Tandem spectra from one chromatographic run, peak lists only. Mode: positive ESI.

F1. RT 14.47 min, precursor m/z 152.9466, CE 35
m/e & norm. int. (%) \\
59.0199 & 61 \\
68.9130 & 77 \\
102.0214 & 100 \\
102.0250 & 62 \\
107.0004 & 98 \\
108.0441 & 65 \\
135.9351 & 61 \\

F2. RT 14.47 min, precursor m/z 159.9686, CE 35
m/e & norm. int. (%) \\
59.9098 & 32 \\
92.0365 & 30 \\
92.0521 & 100 \\
93.0362 & 57 \\
100.9586 & 27 \\
140.8334 & 30 \\

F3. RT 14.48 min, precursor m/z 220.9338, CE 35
m/e & norm. int. (%) \\
76.5365 & 22 \\
89.1851 & 26 \\
90.9762 & 100 \\
106.2630 & 23 \\
150.3268 & 25 \\
159.7829 & 21 \\
168.6762 & 21 \\
173.4584 & 54 \\
192.9477 & 20 \\
202.6150 & 23 \\

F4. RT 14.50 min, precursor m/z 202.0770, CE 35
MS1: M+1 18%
m/e & norm. int. (%) \\
57.8486 & 3 \\
60.7830 & 3 \\
83.1679 & 4 \\
84.4175 & 3 \\
97.3446 & 3 \\
129.7838 & 3 \\
130.7791 & 4 \\
138.4512 & 4 \\
142.9700 & 3 \\
147.2350 & 3 \\
173.4611 & 15 \\
185.0431 & 4 \\
202.0770 & 100 \\

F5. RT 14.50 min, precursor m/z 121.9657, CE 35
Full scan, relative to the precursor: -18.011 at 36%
m/e & norm. int. (%) \\
62.9288 & 100 \\
73.9362 & 46 \\
93.0571 & 64 \\
110.0508 & 49 \\
117.1323 & 51 \\
121.9660 & 71 \\

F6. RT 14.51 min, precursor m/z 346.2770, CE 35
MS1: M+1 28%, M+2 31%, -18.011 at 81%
m/e & norm. int. (%) \\
67.9417 & 11 \\
67.9686 & 11 \\
75.0256 & 65 \\
82.0470 & 13 \\
93.0361 & 99 \\
117.0725 & 35 \\
150.1768 & 12 \\
210.0882 & 12 \\
250.2325 & 15 \\
286.2180 & 17 \\
304.2292 & 100 \\

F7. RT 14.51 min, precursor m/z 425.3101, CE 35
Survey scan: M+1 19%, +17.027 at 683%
m/e & norm. int. (%) \\
104.0729 & 88 \\
150.8221 & 76 \\
241.0567 & 100 \\
274.0092 & 81 \\
415.1669 & 85 \\

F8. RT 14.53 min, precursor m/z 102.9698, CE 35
m/e & norm. int. (%) \\
66.9542 & 11 \\
84.9592 & 14 \\
86.0596 & 100 \\
99.2230 & 12 \\

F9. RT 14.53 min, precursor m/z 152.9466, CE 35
m/e & norm. int. (%) \\
50.0354 & 52 \\
102.0214 & 91 \\
107.0002 & 100 \\
130.0165 & 97 \\

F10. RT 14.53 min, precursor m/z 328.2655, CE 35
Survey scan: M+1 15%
m/e & norm. int. (%) \\
75.0257 & 32 \\
89.0591 & 19 \\
92.8926 & 11 \\
93.0361 & 45 \\
98.9837 & 100 \\
117.0723 & 31 \\
132.8500 & 12 \\
304.2280 & 13 \\

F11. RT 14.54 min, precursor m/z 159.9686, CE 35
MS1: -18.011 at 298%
m/e & norm. int. (%) \\
53.9511 & 42 \\
65.0441 & 45 \\
73.1063 & 45 \\
77.9824 & 49 \\
92.0521 & 100 \\
93.0359 & 74 \\

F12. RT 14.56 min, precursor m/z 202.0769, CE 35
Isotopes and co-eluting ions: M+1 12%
m/e & norm. int. (%) \\
53.9604 & 3 \\
113.1142 & 3 \\
167.0576 & 3 \\
202.0768 & 100 \\

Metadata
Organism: Homo sapiens
Acquired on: Obitrap ID-X Tribrid
Clinical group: deceased body donor
Decomposition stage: Fresh
Method: HILIC, positive ESI, metabolomics
Material: tibial bone
Time: 2-10 days (fresh, pre-placement)
Dataset: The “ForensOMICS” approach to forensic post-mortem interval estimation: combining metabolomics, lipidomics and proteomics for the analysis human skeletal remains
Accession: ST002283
